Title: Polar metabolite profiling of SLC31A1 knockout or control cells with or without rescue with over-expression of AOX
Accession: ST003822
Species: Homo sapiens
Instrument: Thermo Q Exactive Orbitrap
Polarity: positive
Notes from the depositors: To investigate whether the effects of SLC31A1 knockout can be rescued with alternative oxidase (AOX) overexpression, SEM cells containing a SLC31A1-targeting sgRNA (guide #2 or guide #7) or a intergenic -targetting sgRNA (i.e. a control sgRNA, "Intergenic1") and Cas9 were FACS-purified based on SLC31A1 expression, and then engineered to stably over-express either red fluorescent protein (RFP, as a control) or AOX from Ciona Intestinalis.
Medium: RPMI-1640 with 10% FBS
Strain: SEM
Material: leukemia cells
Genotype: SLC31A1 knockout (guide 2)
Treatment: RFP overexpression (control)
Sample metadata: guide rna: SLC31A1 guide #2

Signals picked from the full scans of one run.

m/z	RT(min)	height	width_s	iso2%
351.009	10.58	4.7e4	12	-
360.092	10.58	4.3e4	40	-
388.029	10.58	4.2e4	6	-
473.090	10.58	3.7e4	18	-
422.091	10.58	3.7e4	23	-
485.091	10.58	3.6e4	12	-
382.095	10.58	3.6e4	15	-
493.080	10.58	3.4e4	20	-
110.060	10.58	3.4e4	11	-
130.086	10.58	3.1e4	15	-
167.034	10.61	1.8e5	23	-
301.053	10.61	1.5e5	50	-
225.039	10.61	8.0e4	23	-
286.055	10.61	7.3e4	27	-
300.092	10.61	7.2e4	46	-
228.050	10.61	6.8e4	32	-
139.039	10.61	6.6e4	29	-
323.060	10.61	5.1e4	24	-
195.029	10.61	4.8e4	49	-
462.978	10.61	4.5e4	8	-
297.021	10.61	4.0e4	11	-
313.053	10.61	3.7e4	29	-
438.122	10.61	3.3e4	20	-
231.061	10.61	3.3e4	12	-
219.050	10.63	3.2e5	12	-
411.112	10.63	2.9e5	35	-
426.123	10.63	2.1e5	78	-
441.065	10.63	1.4e5	23	-
458.022	10.63	1.2e5	11	-
265.055	10.63	1.2e5	12	-
282.082	10.63	1.0e5	18	-
476.033	10.63	9.5e4	12	-
205.082	10.63	8.7e4	14	-
334.076	10.63	6.5e4	49	-
486.125	10.63	6.0e4	20	-
241.067	10.63	5.9e4	17	-
137.023	10.63	5.7e4	35	-
446.021	10.63	5.4e4	12	-
247.045	10.63	4.8e4	18	-
241.033	10.63	4.8e4	21	-
229.034	10.63	4.7e4	18	-
151.039	10.63	4.6e4	17	-
468.999	10.63	4.6e4	11	-
153.018	10.63	4.5e4	9	-
349.087	10.63	4.5e4	40	-
158.081	10.63	3.8e4	23	-
125.023	10.63	3.7e4	11	-
203.056	10.63	3.3e4	12	-
179.034	10.63	3.2e4	14	-
447.018	10.66	2.0e5	15	-
350.070	10.66	1.7e5	56	-
277.055	10.66	1.4e5	35	-
365.105	10.66	1.3e5	34	-
213.039	10.66	1.3e5	21	-
403.084	10.66	1.1e5	76	-
424.108	10.66	1.1e5	75	-
367.097	10.66	1.0e5	53	-
383.117	10.66	8.7e4	37	-
168.011	10.66	7.8e4	27	-
173.044	10.66	6.1e4	18	-
346.123	10.66	6.0e4	15	-
303.070	10.66	5.6e4	81	-
333.082	10.66	5.1e4	14	-
331.076	10.66	4.9e4	21	-
396.093	10.66	4.9e4	6	-
462.992	10.66	4.5e4	41	-
297.060	10.66	4.1e4	58	-
496.110	10.66	3.9e4	12	-
443.080	10.66	3.7e4	15	-
143.082	10.66	3.6e4	18	-
273.037	10.68	3.4e5	12	-
201.040	10.68	1.2e5	20	-
258.061	10.68	1.1e5	52	-
345.080	10.68	8.6e4	47	-
313.029	10.68	7.7e4	14	-
259.056	10.68	4.6e4	14	-
229.199	10.68	4.0e4	418	-
506.112	10.68	3.9e4	17	-
257.029	10.68	3.2e4	6	-
261.060	10.71	2.5e5	23	-
155.034	10.71	1.0e5	23	-
447.074	10.71	9.8e4	64	-
246.985	10.71	9.2e4	18	-
448.119	10.71	8.7e4	23	-
182.045	10.71	8.4e4	26	-
291.047	10.71	5.2e4	9	-
215.066	10.71	3.9e4	24	-
464.138	10.71	3.7e4	9	-
374.106	10.71	3.6e4	11	-
141.018	10.73	2.9e5	15	-
295.065	10.73	2.8e5	12	-
363.091	10.73	2.5e5	64	-
231.050	10.73	1.1e5	23	-
387.033	10.73	8.5e4	26	-
464.101	10.73	5.9e4	12	-
313.066	10.73	5.9e4	24	-
268.967	10.73	4.1e4	43	-
297.100	10.73	3.5e4	12	-
150.055	10.73	3.0e4	15	-
589.043	10.76	2.1e5	14	-
387.064	10.76	7.7e4	31	-
348.091	10.76	7.5e4	53	-
405.112	10.76	7.1e4	52	-
358.133	10.76	6.4e4	12	-
180.050	10.76	6.2e4	12	-
398.071	10.76	5.5e4	24	-
426.068	10.76	5.2e4	18	-
203.066	10.76	5.1e4	11	-
127.039	10.76	4.9e4	75	-
251.095	10.76	4.3e4	23	-
129.066	10.76	3.9e4	20	-
290.269	10.76	3.3e4	23	-
391.043	10.78	6.6e4	15	-
567.059	10.78	6.0e4	12	-
737.991	10.78	5.2e4	12	-
458.130	10.78	4.9e4	11	-
116.107	10.78	3.7e4	83	-
253.032	10.78	3.3e4	6	-
303.082	10.81	2.1e5	18	-
277.102	10.81	1.7e5	17	-
570.997	10.81	9.5e4	23	-
213.087	10.81	8.7e4	32	-
310.076	10.81	7.2e4	85	-
195.077	10.81	6.3e4	88	-
430.090	10.81	5.3e4	11	-
333.086	10.81	4.6e4	35	-
128.071	10.81	3.9e4	57	-
286.076	10.81	3.8e4	14	-
113.071	10.81	3.4e4	14	-
429.062	10.81	3.3e4	35	-
98.096	10.81	3.1e4	20	-
160.133	10.81	2.9e4	31	-
126.128	10.81	2.7e4	17	-
381.082	10.84	2.0e5	23	-
97.028	10.84	1.9e5	18	-
529.970	10.84	9.8e4	20	-
97.027	10.84	8.6e4	17	-
809.006	10.84	8.6e4	11	-
448.972	10.84	6.8e4	17	-
442.964	10.84	6.0e4	17	-
399.103	10.84	6.0e4	32	-
634.997	10.84	5.5e4	14	-
830.990	10.84	4.8e4	6	-
826.035	10.84	4.3e4	8	-
363.067	10.84	3.6e4	15	-
168.066	10.84	3.0e4	40	-
463.071	10.86	2.8e5	17	-
280.066	10.86	1.3e5	18	-
468.004	10.86	1.1e5	18	-
404.059	10.86	6.9e4	17	-
176.038	10.86	5.9e4	9	-
394.095	10.86	5.5e4	60	-
218.047	10.86	3.9e4	6	-
103.058	10.86	3.6e4	24	-
541.141	10.86	3.3e4	11	-
485.053	10.89	1.1e5	15	-
480.098	10.89	1.1e5	20	-
214.091	10.89	7.4e4	148	-
464.975	10.89	4.2e4	12	-
523.129	10.91	7.6e4	66	-
292.066	10.91	6.4e4	49	-
768.060	10.91	6.4e4	9	-
159.040	10.94	3.4e5	11	-
88.039	10.94	1.2e5	12	-
353.093	10.94	6.5e4	6	-
538.084	10.94	6.1e4	9	-
171.186	10.94	3.4e4	15	-
260.197	10.94	3.4e4	8	-
135.102	10.94	3.2e4	20	-
386.047	10.96	1.5e5	15	-
247.056	10.96	1.1e5	11	-
321.057	10.96	5.2e4	9	-
359.069	10.96	5.0e4	11	-
116.034	10.96	5.0e4	8	-
207.124	10.96	2.6e4	11	-
303.047	10.99	2.9e5	15	-
452.102	10.99	8.1e4	102	-
343.039	10.99	6.0e4	15	-
464.138	10.99	4.1e4	8	-
130.086	10.99	3.7e4	41	-
110.060	10.99	3.6e4	100	-
572.143	10.99	2.8e4	15	-
475.068	11.01	2.3e5	18	-
524.124	11.01	1.9e5	20	-
333.043	11.01	1.4e5	43	-
375.113	11.01	1.3e5	14	-
370.096	11.01	1.2e5	28	-
463.107	11.01	1.2e5	47	-
379.086	11.01	7.5e4	154	-
498.145	11.01	6.0e4	34	-
319.113	11.01	5.8e4	14	-
491.044	11.01	4.8e4	14	-
538.141	11.01	4.2e4	69	-
506.112	11.01	3.4e4	29	-
261.037	11.01	3.4e4	6	-
229.046	11.04	7.2e4	15	-
153.018	11.04	3.8e4	15	-
453.086	11.04	3.8e4	17	-
381.042	11.07	2.2e5	15	-
181.009	11.07	1.8e5	46	-
